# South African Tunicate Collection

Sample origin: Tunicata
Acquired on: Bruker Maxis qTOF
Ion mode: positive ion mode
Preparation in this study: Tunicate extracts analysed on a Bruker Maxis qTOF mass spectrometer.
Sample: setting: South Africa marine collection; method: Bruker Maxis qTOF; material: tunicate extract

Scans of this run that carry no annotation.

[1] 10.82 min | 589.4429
* 156.075 3
* 186.093 2
* 193.052 3
* 211.062 4
* 211.101 2
* 213.075 2
* 225.136 2
* 243.127 2
* 337.106 2
* 367.144 2
* 391.282 2
* 397.256 3
* 463.301 3
* 479.259 2
* 531.357 2
* 587.415 2
* 587.547 2
* 589.445 100

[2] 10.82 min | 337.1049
* 216.832 6
* 290.286 5
* 321.317 9
* 334.309 4
* 335.183 16
* 335.283 5
* 337.105 100

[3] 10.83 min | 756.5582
* 184.073 22
* 214.142 3
* 219.215 4
* 230.950 5
* 246.956 8
* 260.163 3
* 262.820 5
* 337.102 23
* 352.176 5
* 507.484 3
* 691.430 6
* 752.431 10
* 752.510 4
* 753.430 7
* 753.489 4
* 754.439 5
* 754.543 9
* 756.559 100

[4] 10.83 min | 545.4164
* 172.008 4
* 182.086 3
* 199.096 4
* 294.148 3
* 333.163 5
* 419.278 5
* 420.276 4
* 542.478 2
* 543.391 4
* 543.558 9
* 545.417 100

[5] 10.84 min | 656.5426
* 119.051 2
* 125.136 2
* 137.058 2
* 177.126 1
* 263.152 1
* 282.226 1
* 400.270 1
* 401.274 1
* 490.443 1
* 504.466 1
* 505.505 1
* 518.475 3
* 520.490 42
* 521.494 22
* 522.494 6
* 529.375 3
* 654.528 3
* 656.544 100

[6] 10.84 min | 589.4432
* 149.059 2
* 156.074 3
* 186.085 2
* 199.096 2
* 211.064 2
* 286.732 1
* 307.114 2
* 335.211 1
* 363.188 1
* 391.282 2
* 419.236 2
* 420.236 2
* 463.296 3
* 479.257 3
* 480.270 2
* 587.399 2
* 587.496 2
* 589.443 100

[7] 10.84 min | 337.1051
* 133.111 4
* 168.001 5
* 284.294 9
* 303.305 3
* 335.181 6
* 335.235 5
* 335.288 7
* 337.105 100

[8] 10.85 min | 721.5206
* 125.000 3
* 184.074 51
* 185.082 4
* 186.079 3
* 279.147 3
* 288.195 3
* 299.172 3
* 335.211 3
* 354.046 3
* 417.229 3
* 528.477 3
* 685.417 3
* 708.556 4
* 717.575 3
* 718.555 4
* 719.338 3
* 719.470 21
* 721.520 100

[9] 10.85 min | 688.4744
* 184.075 16
* 187.076 21
* 205.086 21
* 223.100 18
* 233.081 41
* 251.093 100
* 252.096 13
* 269.103 61
* 308.149 14
* 325.165 18
* 516.332 11
* 519.293 18
* 571.396 16
* 579.315 11
* 628.451 11
* 631.415 39
* 686.455 19
* 688.476 68

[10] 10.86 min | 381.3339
* 155.003 6
* 379.283 4
* 381.335 100

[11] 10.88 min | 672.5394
* 187.071 23
* 208.132 21
* 237.107 18
* 250.143 21
* 251.091 59
* 269.106 42
* 293.175 19
* 325.166 37
* 326.167 19
* 382.226 21
* 499.338 23
* 534.499 25
* 611.473 26
* 669.497 18
* 669.546 30
* 669.584 19
* 670.554 32
* 672.539 100

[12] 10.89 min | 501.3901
* 141.057 5
* 151.076 8
* 162.143 7
* 165.101 7
* 169.052 7
* 184.074 5
* 247.134 8
* 289.177 21
* 449.238 7
* 499.343 14
* 499.376 16
* 499.411 9
* 501.389 100

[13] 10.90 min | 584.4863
* 105.067 11
* 151.076 20
* 179.069 31
* 180.072 10
* 197.081 21
* 207.065 37
* 225.076 100
* 226.079 17
* 281.140 32
* 282.141 11
* 315.180 10
* 337.198 11
* 411.273 28
* 412.277 16
* 441.316 25
* 567.464 10
* 568.459 11
* 582.573 12

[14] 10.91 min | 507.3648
* 94.069 7
* 184.074 10
* 229.057 8
* 239.204 7
* 395.234 5
* 446.371 7
* 498.420 7
* 505.346 8
* 507.366 100

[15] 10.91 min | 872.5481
* 184.075 17
* 185.088 8
* 229.053 15
* 230.074 8
* 280.175 9
* 281.168 17
* 318.167 9
* 326.173 22
* 327.167 8
* 344.186 10
* 372.181 20
* 390.192 25
* 400.248 11
* 812.529 16
* 813.539 12
* 869.592 8
* 870.627 8
* 872.549 100

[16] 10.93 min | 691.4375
* 189.092 7
* 205.085 16
* 206.096 6
* 223.098 7
* 233.081 21
* 251.091 73
* 252.095 9
* 308.150 8
* 516.328 8
* 519.293 9
* 576.346 6
* 628.453 8
* 629.449 7
* 631.415 13
* 632.443 6
* 688.473 55
* 689.477 41
* 691.438 100

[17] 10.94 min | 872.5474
* 184.074 8
* 298.175 7
* 308.165 7
* 326.178 7
* 327.167 7
* 344.185 15
* 345.189 13
* 355.172 8
* 372.175 10
* 390.187 17
* 446.259 6
* 605.396 8
* 640.381 7
* 752.505 8
* 812.524 25
* 813.556 12
* 870.586 6
* 872.544 100

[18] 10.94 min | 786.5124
* 184.073 31
* 282.157 9
* 300.159 8
* 318.169 12
* 328.159 13
* 329.162 5
* 336.195 6
* 346.165 25
* 347.174 7
* 364.175 6
* 554.338 7
* 614.367 7
* 666.485 9
* 705.559 5
* 726.494 24
* 780.137 5
* 783.563 6
* 786.510 100

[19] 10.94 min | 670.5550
* 133.089 16
* 137.058 6
* 182.083 11
* 225.078 7
* 244.135 8
* 274.166 11
* 308.156 9
* 491.328 7
* 498.345 9
* 529.372 8
* 532.493 15
* 534.503 32
* 535.510 15
* 536.507 8
* 605.407 9
* 668.439 8
* 668.533 13
* 670.556 100

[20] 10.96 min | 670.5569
* 137.061 10
* 179.077 6
* 205.085 6
* 219.157 6
* 325.160 10
* 400.241 6
* 518.475 6
* 520.482 8
* 532.485 11
* 534.507 59
* 535.507 29
* 536.508 6
* 537.318 6
* 610.465 13
* 667.604 7
* 668.547 9
* 668.658 6
* 670.559 100

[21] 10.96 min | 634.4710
* 117.087 9
* 142.059 14
* 155.067 8
* 184.078 10
* 243.116 8
* 244.126 12
* 287.143 15
* 493.464 10
* 495.454 8
* 501.511 7
* 522.331 10
* 529.366 6
* 547.358 6
* 630.494 11
* 631.453 10
* 631.510 11
* 632.505 11
* 634.470 100

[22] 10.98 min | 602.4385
* 161.058 15
* 179.071 15
* 189.053 12
* 207.066 36
* 225.077 68
* 226.080 7
* 321.131 11
* 378.191 7
* 411.275 10
* 433.257 30
* 488.301 10
* 489.308 8
* 490.314 28
* 491.318 9
* 493.277 17
* 545.383 26
* 600.427 22
* 602.439 100

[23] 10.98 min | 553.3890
* 142.939 8
* 270.277 3
* 271.278 3
* 273.278 3
* 282.279 3
* 283.264 3
* 311.301 4
* 343.192 2
* 503.823 2
* 507.224 3
* 535.359 3
* 550.505 7
* 550.637 8
* 551.339 7
* 551.383 8
* 551.507 9
* 551.636 6
* 553.389 100

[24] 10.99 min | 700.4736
* 219.103 6
* 228.135 7
* 256.133 6
* 293.176 6
* 302.139 7
* 318.170 6
* 320.151 22
* 388.203 5
* 416.205 7
* 528.327 10
* 530.325 6
* 584.388 5
* 588.351 11
* 589.358 4
* 640.452 13
* 641.447 6
* 698.554 5
* 700.479 100

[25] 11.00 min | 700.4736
* 219.140 5
* 228.140 6
* 246.150 3
* 256.133 6
* 274.148 14
* 275.150 4
* 302.139 11
* 320.148 43
* 321.154 4
* 416.205 7
* 476.219 5
* 528.329 16
* 529.330 8
* 588.345 9
* 589.357 12
* 640.454 20
* 641.458 5
* 700.476 100

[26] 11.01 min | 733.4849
* 184.072 13
* 235.095 14
* 279.092 10
* 297.104 14
* 449.211 13
* 450.221 10
* 556.524 11
* 561.340 29
* 562.347 19
* 618.401 10
* 622.378 11
* 623.389 10
* 674.463 10
* 675.473 11
* 729.530 9
* 730.603 13
* 731.526 22
* 733.487 100

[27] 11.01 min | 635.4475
* 125.132 7
* 327.134 7
* 337.108 10
* 365.150 7
* 393.190 8
* 409.181 10
* 411.203 8
* 459.316 5
* 488.287 5
* 521.310 11
* 523.320 13
* 589.326 5
* 632.441 13
* 632.504 6
* 632.954 7
* 633.467 81
* 635.447 100

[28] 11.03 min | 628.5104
* 137.063 5
* 159.161 3
* 247.181 3
* 337.112 5
* 359.237 3
* 490.441 3
* 491.439 3
* 492.459 74
* 493.462 31
* 494.462 13
* 495.464 5
* 506.478 6
* 521.299 3
* 626.388 4
* 626.436 3
* 626.534 10
* 626.597 3
* 628.512 100

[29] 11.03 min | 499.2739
* 109.060 5
* 128.090 9
* 135.041 11
* 153.054 6
* 181.052 14
* 210.119 7
* 255.124 12
* 415.171 8
* 432.241 7
* 457.327 5
* 481.401 5
* 496.344 7
* 497.320 10
* 497.353 18
* 499.275 100

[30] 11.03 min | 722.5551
* 146.126 9
* 184.074 100
* 185.076 6
* 191.182 8
* 252.271 9
* 282.276 6
* 333.163 6
* 334.699 9
* 366.167 7
* 441.287 5
* 557.538 7
* 560.510 8
* 685.430 6
* 719.497 12
* 719.577 8
* 720.595 20
* 720.835 9
* 722.552 14

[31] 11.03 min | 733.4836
* 175.148 7
* 184.074 9
* 217.095 8
* 279.086 8
* 297.086 7
* 390.200 8
* 449.215 18
* 519.354 9
* 561.343 21
* 562.347 7
* 603.350 7
* 621.361 14
* 673.465 14
* 674.469 12
* 730.525 14
* 731.539 7
* 731.616 7
* 733.484 100

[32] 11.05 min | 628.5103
* 137.069 2
* 137.119 3
* 157.105 3
* 158.191 3
* 181.060 3
* 184.070 4
* 302.301 3
* 492.460 64
* 493.463 22
* 494.464 7
* 506.505 4
* 507.430 3
* 507.481 3
* 625.309 3
* 625.347 3
* 625.623 3
* 626.537 9
* 628.512 100

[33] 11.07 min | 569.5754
* 152.058 2
* 255.124 3
* 288.273 2
* 300.297 1
* 304.289 4
* 310.315 2
* 319.312 3
* 331.312 1
* 333.332 3
* 344.321 2
* 347.340 2
* 359.343 2
* 401.375 2
* 513.517 1
* 539.263 2
* 566.396 1
* 567.337 2
* 569.576 100

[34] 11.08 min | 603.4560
* 157.135 6
* 164.925 6
* 179.070 5
* 207.066 10
* 225.075 10
* 432.332 7
* 472.483 5
* 477.322 5
* 490.306 10
* 491.316 6
* 496.332 6
* 519.363 9
* 545.421 5
* 546.376 4
* 600.359 6
* 600.416 7
* 601.456 8
* 603.457 100

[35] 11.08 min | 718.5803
* 184.074 35
* 264.265 12
* 265.270 14
* 282.278 20
* 283.294 9
* 300.289 13
* 304.292 10
* 519.364 11
* 520.364 13
* 520.507 10
* 538.527 23
* 539.523 9
* 556.531 100
* 557.534 40
* 558.535 11
* 658.461 14
* 716.484 13
* 718.571 11

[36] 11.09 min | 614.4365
* 147.111 3
* 242.061 3
* 276.136 3
* 316.116 2
* 350.200 3
* 372.179 4
* 390.187 12
* 428.244 3
* 471.294 3
* 492.450 3
* 502.314 29
* 503.315 12
* 504.324 3
* 558.369 3
* 611.471 3
* 612.423 4
* 612.519 6
* 614.439 100

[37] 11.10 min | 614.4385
* 121.064 2
* 150.090 2
* 239.049 2
* 365.412 2
* 372.181 3
* 390.188 22
* 391.190 7
* 392.198 2
* 428.242 3
* 446.247 3
* 478.440 2
* 492.459 2
* 502.314 44
* 503.316 18
* 504.317 2
* 611.882 2
* 612.512 5
* 614.438 100

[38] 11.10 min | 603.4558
* 186.081 5
* 207.073 9
* 337.236 9
* 463.303 4
* 511.304 7
* 523.276 5
* 600.402 4
* 601.439 12
* 603.456 100

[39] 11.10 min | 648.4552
* 123.082 8
* 170.096 8
* 337.103 15
* 405.186 10
* 423.197 23
* 424.204 7
* 439.311 8
* 464.420 7
* 490.447 8
* 508.476 19
* 517.311 11
* 535.322 43
* 536.319 28
* 644.520 7
* 645.492 16
* 645.522 19
* 646.491 7
* 648.456 100

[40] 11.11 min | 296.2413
* 115.075 5
* 169.162 4
* 183.175 7
* 197.189 5
* 237.220 5
* 294.225 4
* 294.279 20
* 296.241 100

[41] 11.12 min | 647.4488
* 155.074 2
* 175.152 2
* 185.088 2
* 236.961 2
* 405.184 4
* 406.194 2
* 423.201 12
* 424.197 2
* 508.476 4
* 510.483 2
* 517.317 3
* 518.317 2
* 535.325 22
* 536.328 9
* 643.531 3
* 644.524 10
* 645.502 3
* 647.450 100

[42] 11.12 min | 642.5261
* 119.050 5
* 121.063 6
* 181.051 4
* 253.071 11
* 271.084 5
* 383.208 8
* 495.328 5
* 506.475 51
* 506.531 7
* 507.480 34
* 508.470 6
* 517.314 5
* 535.325 19
* 639.540 5
* 639.573 6
* 640.419 5
* 640.515 7
* 642.528 100

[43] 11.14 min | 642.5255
* 119.049 4
* 137.059 5
* 163.075 6
* 253.069 5
* 272.089 4
* 333.168 3
* 383.209 3
* 423.190 4
* 490.448 5
* 495.328 3
* 506.476 49
* 507.478 28
* 508.468 7
* 520.493 3
* 535.326 10
* 639.503 4
* 640.575 4
* 642.529 100

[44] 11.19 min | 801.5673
* 174.070 9
* 183.992 8
* 184.074 62
* 185.077 12
* 253.123 8
* 261.111 12
* 265.106 10
* 287.090 8
* 291.082 9
* 302.713 9
* 556.353 9
* 601.413 10
* 745.488 14
* 768.558 7
* 798.854 7
* 799.540 14
* 799.617 9
* 801.567 100

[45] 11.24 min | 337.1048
* 111.075 4
* 111.116 6
* 256.266 4
* 293.174 4
* 303.304 9
* 335.122 4
* 335.174 11
* 335.262 9
* 335.330 59
* 337.106 100

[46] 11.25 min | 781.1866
* 184.073 12
* 223.064 5
* 285.012 5
* 299.060 7
* 337.106 13
* 338.105 4
* 355.069 9
* 356.071 4
* 357.069 8
* 359.028 5
* 360.032 5
* 371.110 7
* 372.103 5
* 373.102 5
* 394.348 6
* 447.119 4
* 779.493 4
* 781.184 100

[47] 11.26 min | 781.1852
* 184.075 12
* 299.065 7
* 333.170 8
* 337.106 20
* 341.018 6
* 355.066 8
* 357.066 10
* 358.066 6
* 359.029 8
* 360.030 8
* 371.101 7
* 373.100 19
* 445.118 7
* 505.104 7
* 777.569 14
* 778.480 6
* 778.550 7
* 781.187 100

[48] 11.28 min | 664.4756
* 234.147 12
* 277.178 9
* 278.140 15
* 337.214 11
* 438.230 11
* 438.257 11
* 439.195 10
* 492.335 9
* 506.350 9
* 510.342 10
* 532.496 9
* 550.380 9
* 552.360 10
* 553.356 10
* 608.382 10
* 661.464 24
* 662.493 37
* 664.476 100

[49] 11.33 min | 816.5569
* 231.101 9
* 259.098 22
* 277.109 15
* 283.121 10
* 305.104 25
* 305.144 10
* 306.099 14
* 323.113 39
* 362.162 13
* 645.410 10
* 647.367 16
* 700.487 10
* 753.536 10
* 759.501 36
* 760.496 10
* 813.556 19
* 814.548 32
* 816.560 100

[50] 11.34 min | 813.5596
* 184.076 19
* 249.116 21
* 293.177 38
* 294.182 22
* 305.096 21
* 323.116 34
* 334.170 19
* 362.151 28
* 530.156 18
* 644.415 41
* 701.415 20
* 701.464 20
* 753.542 31
* 754.535 22
* 755.551 20
* 756.540 54
* 811.674 18
* 813.564 100

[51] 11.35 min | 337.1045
* 142.127 6
* 144.136 4
* 167.150 7
* 256.268 5
* 289.211 5
* 303.303 5
* 335.180 6
* 335.214 6
* 335.254 5
* 335.295 9
* 335.334 8
* 337.105 100

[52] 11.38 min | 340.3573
* 97.065 2
* 121.102 4
* 137.136 2
* 151.155 2
* 260.844 2
* 338.109 12
* 338.166 1
* 338.215 2
* 338.341 4
* 340.358 100

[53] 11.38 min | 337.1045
* 114.094 3
* 138.095 5
* 181.159 5
* 259.081 5
* 321.315 3
* 334.185 3
* 335.176 5
* 335.294 5
* 337.105 100

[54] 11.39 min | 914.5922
* 161.131 6
* 201.117 7
* 310.182 8
* 326.170 8
* 332.195 7
* 354.169 10
* 355.180 7
* 372.178 8
* 382.167 7
* 418.193 11
* 423.823 8
* 744.474 8
* 798.518 11
* 799.510 6
* 854.568 10
* 855.589 9
* 856.592 11
* 914.595 100

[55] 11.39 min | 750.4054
* 184.075 9
* 200.097 7
* 207.129 7
* 274.308 8
* 532.351 7
* 574.518 7
* 615.445 12
* 653.316 9
* 693.338 8
* 694.377 8
* 709.381 100
* 710.383 54
* 711.380 52
* 712.380 38
* 713.379 8
* 736.578 7
* 747.529 15
* 748.505 13

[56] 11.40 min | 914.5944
* 157.105 6
* 191.114 5
* 328.193 6
* 332.192 7
* 354.172 7
* 359.177 6
* 360.178 7
* 372.180 10
* 378.208 10
* 418.186 20
* 419.191 6
* 434.253 6
* 803.470 6
* 854.571 20
* 855.578 13
* 856.603 6
* 911.581 6
* 914.596 100

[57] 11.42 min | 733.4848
* 207.103 9
* 233.081 5
* 235.096 4
* 251.095 4
* 279.087 35
* 280.091 4
* 297.098 9
* 449.214 5
* 561.339 9
* 562.343 5
* 617.397 5
* 621.357 8
* 622.371 4
* 673.465 16
* 674.466 8
* 730.521 8
* 731.522 6
* 733.486 100

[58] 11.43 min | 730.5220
* 207.103 31
* 217.086 20
* 233.083 21
* 235.097 37
* 261.079 34
* 279.087 100
* 280.091 19
* 297.095 40
* 561.338 61
* 562.339 20
* 617.397 14
* 618.398 22
* 621.357 39
* 622.362 15
* 673.463 89
* 674.467 27
* 728.503 23
* 730.522 84

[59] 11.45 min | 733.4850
* 189.089 6
* 207.102 7
* 233.083 8
* 235.096 9
* 261.075 6
* 279.088 28
* 280.093 5
* 297.098 10
* 561.344 14
* 562.342 5
* 617.402 5
* 618.401 6
* 621.360 10
* 673.463 27
* 674.466 8
* 730.523 11
* 731.526 7
* 733.486 100

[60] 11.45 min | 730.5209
* 205.088 15
* 207.102 19
* 233.082 19
* 235.096 22
* 251.094 24
* 261.074 29
* 279.088 100
* 280.091 27
* 297.098 43
* 449.215 20
* 561.341 41
* 570.547 18
* 618.395 17
* 621.358 28
* 673.467 57
* 674.474 47
* 728.507 18
* 730.523 72

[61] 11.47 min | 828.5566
* 266.155 7
* 306.167 8
* 328.155 11
* 334.164 12
* 335.176 8
* 346.168 8
* 356.150 9
* 374.158 16
* 392.169 8
* 445.257 8
* 553.387 13
* 657.412 11
* 658.431 7
* 768.540 19
* 769.537 7
* 770.551 18
* 771.559 10
* 828.561 100

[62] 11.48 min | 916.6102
* 268.170 6
* 321.136 13
* 342.171 8
* 354.175 10
* 360.188 5
* 378.195 14
* 396.183 6
* 428.237 7
* 742.443 7
* 744.451 7
* 748.507 6
* 854.573 13
* 855.611 10
* 856.595 10
* 857.593 9
* 913.627 8
* 914.601 40
* 916.609 100

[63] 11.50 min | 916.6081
* 275.121 5
* 314.179 8
* 321.135 12
* 330.169 6
* 332.186 14
* 342.177 7
* 358.160 6
* 360.188 7
* 378.194 6
* 382.164 7
* 553.392 8
* 802.466 5
* 856.579 9
* 858.573 8
* 912.635 6
* 913.622 7
* 914.595 35
* 916.612 100

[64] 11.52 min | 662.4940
* 130.158 9
* 227.194 7
* 253.158 6
* 308.187 8
* 336.180 8
* 420.310 20
* 421.319 7
* 438.247 10
* 439.246 7
* 466.310 8
* 550.374 29
* 551.377 11
* 553.392 13
* 554.390 10
* 659.442 10
* 659.534 7
* 660.542 6
* 662.494 100

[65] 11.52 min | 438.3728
* 182.093 6
* 221.120 3
* 222.124 8
* 223.136 3
* 224.144 7
* 292.208 18
* 294.224 100
* 295.226 47
* 296.227 12
* 355.152 4
* 406.347 16
* 407.349 10
* 408.358 3
* 438.374 3

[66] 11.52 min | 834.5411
* 184.072 13
* 251.122 12
* 259.099 14
* 277.108 27
* 279.125 11
* 289.161 10
* 295.117 28
* 306.168 18
* 335.169 14
* 660.438 12
* 718.450 11
* 771.551 26
* 772.567 17
* 775.545 12
* 830.576 81
* 831.577 100
* 832.581 47
* 834.548 63

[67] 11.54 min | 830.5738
* 277.107 10
* 288.162 8
* 295.120 16
* 306.169 8
* 316.154 9
* 332.147 7
* 334.167 23
* 337.136 7
* 352.175 9
* 374.162 8
* 658.426 8
* 718.447 10
* 768.542 12
* 769.545 6
* 770.553 10
* 771.559 10
* 828.560 55
* 830.575 100

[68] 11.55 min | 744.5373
* 136.041 5
* 205.083 7
* 222.886 6
* 251.095 13
* 279.710 5
* 308.149 9
* 309.148 6
* 413.411 6
* 460.268 9
* 518.275 7
* 520.293 9
* 630.396 13
* 632.411 21
* 633.417 9
* 709.393 9
* 740.550 6
* 742.523 48
* 744.540 100

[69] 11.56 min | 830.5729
* 242.154 5
* 270.149 6
* 277.106 9
* 288.162 9
* 289.162 6
* 295.118 11
* 306.171 8
* 334.166 30
* 374.157 6
* 598.401 5
* 658.433 7
* 659.439 5
* 710.534 5
* 768.541 5
* 770.547 23
* 771.560 8
* 828.561 28
* 830.575 100

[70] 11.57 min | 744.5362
* 159.082 9
* 205.087 29
* 233.078 13
* 251.092 51
* 252.102 15
* 269.103 13
* 381.243 10
* 463.230 11
* 520.290 11
* 575.353 24
* 630.393 19
* 631.407 9
* 632.413 23
* 633.421 9
* 636.398 11
* 687.476 13
* 742.524 84
* 744.540 100

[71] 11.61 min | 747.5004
* 177.090 4
* 205.087 15
* 223.098 7
* 233.082 8
* 251.093 60
* 252.095 9
* 269.102 14
* 463.229 7
* 575.357 10
* 576.360 5
* 635.379 8
* 684.517 4
* 687.482 9
* 688.486 5
* 743.519 4
* 744.536 14
* 745.541 10
* 747.504 100

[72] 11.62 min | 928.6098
* 178.134 8
* 298.186 6
* 308.167 7
* 326.174 11
* 336.157 7
* 344.185 12
* 372.184 9
* 383.269 7
* 390.192 21
* 587.339 11
* 587.372 8
* 696.458 5
* 697.458 6
* 816.456 7
* 817.494 8
* 868.587 11
* 869.605 12
* 928.609 100

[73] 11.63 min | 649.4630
* 167.073 6
* 195.067 7
* 213.075 18
* 214.080 8
* 305.176 7
* 365.193 7
* 423.203 6
* 424.206 5
* 425.211 4
* 477.319 9
* 478.324 4
* 535.322 22
* 536.325 5
* 537.339 10
* 589.441 9
* 590.445 6
* 647.449 90
* 649.462 100

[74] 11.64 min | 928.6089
* 326.175 9
* 344.186 14
* 363.680 5
* 372.181 29
* 373.181 6
* 390.196 24
* 391.189 5
* 408.206 6
* 411.241 5
* 757.465 5
* 766.536 4
* 809.570 5
* 816.484 6
* 868.590 11
* 869.592 8
* 870.593 7
* 925.652 6
* 928.612 100
